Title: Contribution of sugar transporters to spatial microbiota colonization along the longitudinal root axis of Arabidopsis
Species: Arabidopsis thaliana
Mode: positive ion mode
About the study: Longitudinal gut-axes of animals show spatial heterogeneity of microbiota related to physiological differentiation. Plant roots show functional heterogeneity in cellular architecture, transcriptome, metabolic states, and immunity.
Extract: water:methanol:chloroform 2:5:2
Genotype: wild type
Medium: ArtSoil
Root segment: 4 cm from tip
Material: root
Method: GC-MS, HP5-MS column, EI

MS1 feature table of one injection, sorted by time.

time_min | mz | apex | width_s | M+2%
24.57 | 403.031 | 3.5e3 | 49 | -
24.57 | 328.019 | 3.2e3 | 3 | -
24.63 | 271.110 | 5.4e3 | 3 | -
24.63 | 232.087 | 3.2e3 | 3 | -
24.64 | 217.089 | 1.9e4 | 4 | -
24.64 | 361.158 | 1.8e4 | 3 | 18
24.64 | 243.115 | 5.7e3 | 3 | -
24.64 | 191.084 | 5.1e3 | 3 | -
24.64 | 129.067 | 5.0e3 | 3 | -
24.64 | 129.033 | 3.9e3 | 2 | -
24.64 | 321.113 | 3.0e4 | 2 | 12
24.64 | 450.198 | 1.1e4 | 2 | 23
24.64 | 169.063 | 7.4e3 | 3 | -
24.64 | 255.011 | 3.6e3 | 8 | -
24.67 | 346.078 | 3.2e3 | 19 | -
24.70 | 327.019 | 1.0e4 | 9 | -
24.71 | 343.026 | 4.2e3 | 15 | -
24.74 | 69.068 | 3.2e3 | 5 | -
24.75 | 488.355 | 1.4e4 | 2 | 14
24.75 | 236.080 | 1.1e4 | 2 | -
24.75 | 219.079 | 1.0e4 | 2 | -
24.75 | 179.084 | 9.9e3 | 3 | -
24.75 | 238.095 | 7.4e3 | 2 | -
24.75 | 237.084 | 3.2e3 | 3 | -
24.76 | 221.072 | 5.1e3 | 1 | 25
24.76 | 192.091 | 4.9e3 | 3 | -
24.76 | 192.990 | 5.1e3 | 18 | -
24.77 | 255.010 | 3.9e3 | 14 | -
24.78 | 197.072 | 3.5e3 | 64 | -
24.84 | 343.021 | 4.1e3 | 3 | -
24.84 | 346.077 | 3.3e3 | 61 | -
24.84 | 217.085 | 4.9e3 | 4 | -
24.85 | 327.018 | 1.0e4 | 19 | -
24.85 | 329.024 | 3.3e3 | 21 | -
24.89 | 328.023 | 3.6e3 | 4 | -
24.90 | 343.025 | 4.0e3 | 9 | -
24.92 | 217.084 | 4.6e3 | 19 | -
24.92 | 403.031 | 3.0e3 | 28 | -
24.92 | 207.154 | 3.3e3 | 45 | -
24.99 | 328.025 | 3.1e3 | 3 | -
